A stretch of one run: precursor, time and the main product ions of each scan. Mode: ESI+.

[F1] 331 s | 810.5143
339.288 | 6; 625.515 | 100; 669.481 | 13; 810.518 | 83

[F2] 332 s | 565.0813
116.968 | 2; 195.036 | 28; 268.953 | 4; 310.998 | 6; 329.007 | 17; 353.042 | 5; 371.053 | 100; 565.078 | 12

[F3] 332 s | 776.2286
147.065 | 2; 149.045 | 3; 207.032 | 4; 221.083 | 4; 223.063 | 20; 225.042 | 2; 266.999 | 15; 268.977 | 3; 281.051 | 43; 285.009 | 5
297.082 | 19; 299.061 | 10; 341.017 | 38; 355.069 | 87; 359.027 | 9; 371.100 | 100; 389.111 | 8; 415.035 | 10; 429.087 | 60; 445.118 | 61
503.106 | 41; 519.137 | 16; 725.158 | 3; 741.192 | 38; 776.227 | 76

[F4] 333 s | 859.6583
100.114 | 2; 184.073 | 13; 534.973 | 1; 535.952 | 1; 535.976 | 1; 596.979 | 1; 597.963 | 1; 597.991 | 1; 599.507 | 2; 623.488 | 2
674.521 | 5; 686.043 | 1; 686.057 | 1; 752.096 | 1; 799.147 | 3; 804.545 | 7; 805.536 | 1; 805.556 | 2; 806.540 | 1; 806.575 | 1
825.547 | 1; 841.641 | 2; 859.657 | 100

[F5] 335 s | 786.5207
601.516 | 100; 645.484 | 21; 786.519 | 59

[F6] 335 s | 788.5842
184.073 | 19; 313.274 | 6; 599.499 | 90; 601.510 | 9; 602.522 | 11; 603.524 | 54; 647.487 | 9; 730.532 | 100; 771.513 | 8

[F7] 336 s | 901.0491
146.981 | 2; 184.072 | 3; 513.231 | 2; 599.494 | 2; 601.504 | 3; 601.527 | 2; 603.537 | 3; 695.500 | 4; 717.477 | 100; 718.483 | 8
841.473 | 73; 842.485 | 5; 879.564 | 13; 897.657 | 3; 901.046 | 7

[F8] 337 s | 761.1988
149.042 | 3; 184.074 | 3; 281.045 | 6; 343.013 | 3; 355.068 | 4; 361.031 | 4; 505.121 | 4; 575.500 | 100; 576.502 | 22; 576.519 | 4
580.117 | 4

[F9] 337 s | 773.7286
184.071 | 87; 281.058 | 21; 313.273 | 33; 601.513 | 15; 715.570 | 100; 739.223 | 25; 755.644 | 9

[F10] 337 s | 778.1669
223.063 | 27; 224.064 | 8; 225.060 | 11; 266.999 | 17; 268.996 | 11; 281.051 | 48; 282.051 | 21; 283.048 | 28; 297.082 | 22; 298.083 | 10
299.072 | 23; 341.017 | 36; 342.018 | 21; 343.015 | 32; 355.069 | 91; 356.070 | 58; 357.068 | 87; 359.027 | 7; 371.101 | 100; 372.102 | 62
373.099 | 96; 389.111 | 7; 417.032 | 10; 429.087 | 43; 430.088 | 32; 431.085 | 66; 445.118 | 46; 446.119 | 34; 447.116 | 69; 503.105 | 22
504.105 | 20; 505.103 | 54; 519.136 | 9; 521.135 | 21; 727.156 | 7; 743.188 | 74

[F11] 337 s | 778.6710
223.063 | 26; 224.063 | 9; 225.059 | 12; 266.999 | 20; 267.999 | 8; 268.995 | 14; 281.050 | 52; 282.051 | 23; 283.049 | 31; 297.082 | 21
298.082 | 10; 299.071 | 22; 341.017 | 38; 342.018 | 22; 343.015 | 35; 355.069 | 100; 356.070 | 62; 357.068 | 97; 359.026 | 8; 361.025 | 7
371.100 | 94; 372.101 | 59; 373.099 | 96; 417.033 | 8; 429.087 | 43; 430.088 | 31; 431.086 | 66; 445.118 | 42; 446.119 | 31; 447.117 | 65
503.104 | 21; 504.105 | 19; 505.103 | 52; 521.134 | 19; 727.155 | 7; 743.189 | 70

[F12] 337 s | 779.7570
223.063 | 23; 225.059 | 16; 266.999 | 21; 268.000 | 17; 268.995 | 18; 281.051 | 42; 282.050 | 42; 283.049 | 40; 284.050 | 15; 297.082 | 16
299.073 | 19; 341.018 | 34; 342.016 | 32; 343.015 | 39; 344.015 | 21; 355.068 | 78; 356.070 | 99; 357.067 | 100; 358.066 | 67; 371.100 | 63
372.101 | 88; 373.098 | 85; 374.099 | 61; 429.089 | 20; 430.087 | 39; 431.086 | 54; 432.088 | 47; 445.119 | 22; 446.118 | 41; 447.118 | 45
448.116 | 48; 504.106 | 21; 505.104 | 27; 506.104 | 44; 522.134 | 16; 744.189 | 97

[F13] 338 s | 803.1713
59.066 | 3; 184.074 | 6; 357.070 | 7; 359.058 | 14; 416.037 | 4; 467.101 | 31; 468.020 | 4; 541.106 | 3; 541.129 | 11; 619.466 | 13
619.481 | 2; 743.454 | 14; 743.477 | 4; 803.172 | 100

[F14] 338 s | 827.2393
59.066 | 1; 69.047 | 14; 184.073 | 4; 317.812 | 1; 570.447 | 2; 643.454 | 2; 643.471 | 5; 644.462 | 2; 644.481 | 1; 752.509 | 2
752.543 | 1; 767.473 | 5; 767.495 | 1; 768.459 | 2; 768.534 | 4; 781.540 | 3; 808.580 | 5; 827.241 | 100

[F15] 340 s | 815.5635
184.073 | 17; 185.075 | 3; 195.035 | 6; 219.174 | 3; 599.495 | 2; 625.515 | 2; 626.518 | 16; 756.551 | 5; 757.551 | 62; 798.528 | 3
815.570 | 100

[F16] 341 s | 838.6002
184.073 | 13; 561.520 | 2; 653.536 | 6; 695.498 | 4; 696.504 | 9; 697.505 | 74; 780.548 | 100

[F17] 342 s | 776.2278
149.045 | 1; 207.031 | 1; 221.084 | 1; 223.063 | 7; 266.998 | 6; 281.051 | 17; 285.009 | 2; 297.081 | 7; 299.062 | 4; 341.017 | 16
355.069 | 48; 359.026 | 3; 371.100 | 47; 389.111 | 3; 415.035 | 4; 429.086 | 25; 445.118 | 27; 503.105 | 17; 519.136 | 6; 725.159 | 1
741.188 | 19; 776.227 | 100

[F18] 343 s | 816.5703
184.073 | 13; 185.076 | 3; 195.037 | 2; 219.174 | 5; 325.213 | 3; 337.215 | 2; 431.250 | 3; 481.233 | 2; 487.321 | 8; 537.302 | 2
593.347 | 3; 600.499 | 5; 627.520 | 2; 636.601 | 2; 654.598 | 2; 673.510 | 2; 757.549 | 10; 758.556 | 63; 799.522 | 3; 816.564 | 100

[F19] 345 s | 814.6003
184.074 | 18; 629.540 | 3; 631.467 | 4; 755.462 | 4; 756.550 | 100

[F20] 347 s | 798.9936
184.072 | 7; 327.284 | 8; 361.274 | 5; 609.515 | 2; 613.516 | 100; 615.474 | 2; 625.519 | 5; 740.563 | 2; 781.526 | 2; 781.586 | 3

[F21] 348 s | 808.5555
184.073 | 17; 185.077 | 3; 252.269 | 1; 264.267 | 5; 282.280 | 1; 313.279 | 1; 530.523 | 4; 537.346 | 1; 543.488 | 1; 548.535 | 8
566.545 | 1; 621.423 | 1; 623.499 | 17; 650.432 | 1; 667.530 | 1; 710.589 | 37; 726.551 | 4; 728.594 | 9; 750.553 | 4; 764.556 | 1
790.542 | 1; 808.567 | 100

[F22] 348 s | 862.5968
184.072 | 6; 264.268 | 21; 282.281 | 3; 339.289 | 2; 352.291 | 2; 502.496 | 9; 520.506 | 55; 538.513 | 9; 585.518 | 2; 677.546 | 36
682.556 | 30; 700.565 | 8; 721.512 | 6; 802.535 | 11; 804.546 | 29; 841.887 | 1; 844.606 | 59; 845.535 | 2; 845.565 | 1; 862.585 | 100

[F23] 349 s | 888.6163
184.073 | 10; 611.536 | 84; 830.563 | 100; 871.559 | 34; 888.605 | 28

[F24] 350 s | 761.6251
184.073 | 30; 703.570 | 100; 761.622 | 13

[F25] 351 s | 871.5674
184.074 | 3; 611.537 | 100; 672.504 | 11; 703.574 | 12; 725.564 | 6; 811.492 | 4; 813.521 | 12; 871.566 | 62

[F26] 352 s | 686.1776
207.030 | 3; 223.063 | 11; 266.998 | 12; 268.977 | 2; 281.051 | 22; 285.009 | 4; 297.083 | 8; 299.060 | 4; 341.017 | 11; 355.068 | 100
371.100 | 74; 373.078 | 5; 429.086 | 17; 445.117 | 9; 686.180 | 79

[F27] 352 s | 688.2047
73.048 | 2; 207.032 | 4; 209.028 | 3; 223.063 | 15; 224.064 | 5; 225.044 | 3; 225.060 | 5; 266.998 | 14; 268.000 | 3; 268.995 | 12
281.049 | 21; 282.050 | 8; 283.047 | 15; 285.009 | 3; 297.081 | 9; 298.081 | 4; 299.074 | 10; 300.066 | 3; 301.061 | 5; 341.018 | 8
342.018 | 4; 343.015 | 8; 355.068 | 79; 356.069 | 47; 357.065 | 100; 371.099 | 54; 372.101 | 35; 373.096 | 84; 375.077 | 5; 429.082 | 7
430.082 | 8; 431.085 | 22; 445.116 | 5; 446.118 | 4; 447.114 | 12; 671.133 | 4

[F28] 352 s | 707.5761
125.000 | 4; 184.073 | 100; 185.076 | 30; 705.258 | 5

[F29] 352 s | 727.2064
59.063 | 9; 146.981 | 3; 184.074 | 2; 502.480 | 2; 521.525 | 2; 523.471 | 5; 542.484 | 28; 543.488 | 51; 544.492 | 3; 545.448 | 12
666.476 | 35; 667.482 | 74; 668.468 | 3; 668.490 | 3; 669.445 | 8; 706.524 | 5; 725.551 | 100; 727.201 | 51

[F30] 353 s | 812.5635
385.272 | 7; 627.527 | 11; 671.498 | 100

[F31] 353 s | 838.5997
184.073 | 13; 653.538 | 5; 697.513 | 75; 780.547 | 100

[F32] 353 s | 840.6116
184.073 | 13; 699.519 | 6; 782.563 | 100; 840.608 | 21

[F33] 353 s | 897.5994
184.072 | 18; 703.567 | 100; 897.594 | 20

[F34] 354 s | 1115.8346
184.073 | 17; 577.542 | 2; 578.500 | 7; 703.565 | 11; 704.570 | 7; 706.528 | 89; 707.536 | 100; 708.520 | 10; 708.543 | 21; 709.545 | 8
723.532 | 3; 724.029 | 3; 725.542 | 6; 726.553 | 5; 729.525 | 7; 762.499 | 7; 762.542 | 6; 782.566 | 22; 783.568 | 20; 784.566 | 26
865.507 | 3; 1055.525 | 4; 1111.289 | 3

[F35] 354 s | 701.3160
59.066 | 8; 59.076 | 25; 416.027 | 22; 548.381 | 100

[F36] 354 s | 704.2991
86.097 | 2; 125.000 | 4; 184.073 | 100; 185.075 | 4; 685.560 | 2

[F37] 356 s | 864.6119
184.073 | 12; 679.553 | 3; 804.501 | 4; 806.562 | 100; 864.605 | 27

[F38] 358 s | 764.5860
184.074 | 20; 577.517 | 2; 578.519 | 2; 579.520 | 14; 623.498 | 9; 706.533 | 100

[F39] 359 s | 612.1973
73.048 | 3; 207.030 | 4; 209.055 | 6; 221.092 | 2; 223.063 | 16; 225.041 | 7; 265.011 | 6; 267.001 | 16; 268.974 | 5; 281.051 | 54
283.072 | 3; 285.008 | 4; 297.081 | 15; 299.061 | 18; 341.017 | 19; 355.070 | 100; 357.105 | 7; 359.029 | 5; 371.103 | 34; 371.141 | 2
429.086 | 33; 431.098 | 2; 445.116 | 7; 503.108 | 10; 595.140 | 4; 612.198 | 54

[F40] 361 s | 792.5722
184.073 | 19; 185.076 | 4; 186.079 | 1; 369.352 | 1; 370.355 | 1; 603.535 | 1; 605.538 | 3; 606.534 | 2; 607.551 | 4; 623.490 | 1
651.534 | 4; 732.542 | 1; 733.552 | 6; 734.555 | 35; 774.525 | 1; 792.573 | 100

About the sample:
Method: positive ion mode
Run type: pooled QC
Title: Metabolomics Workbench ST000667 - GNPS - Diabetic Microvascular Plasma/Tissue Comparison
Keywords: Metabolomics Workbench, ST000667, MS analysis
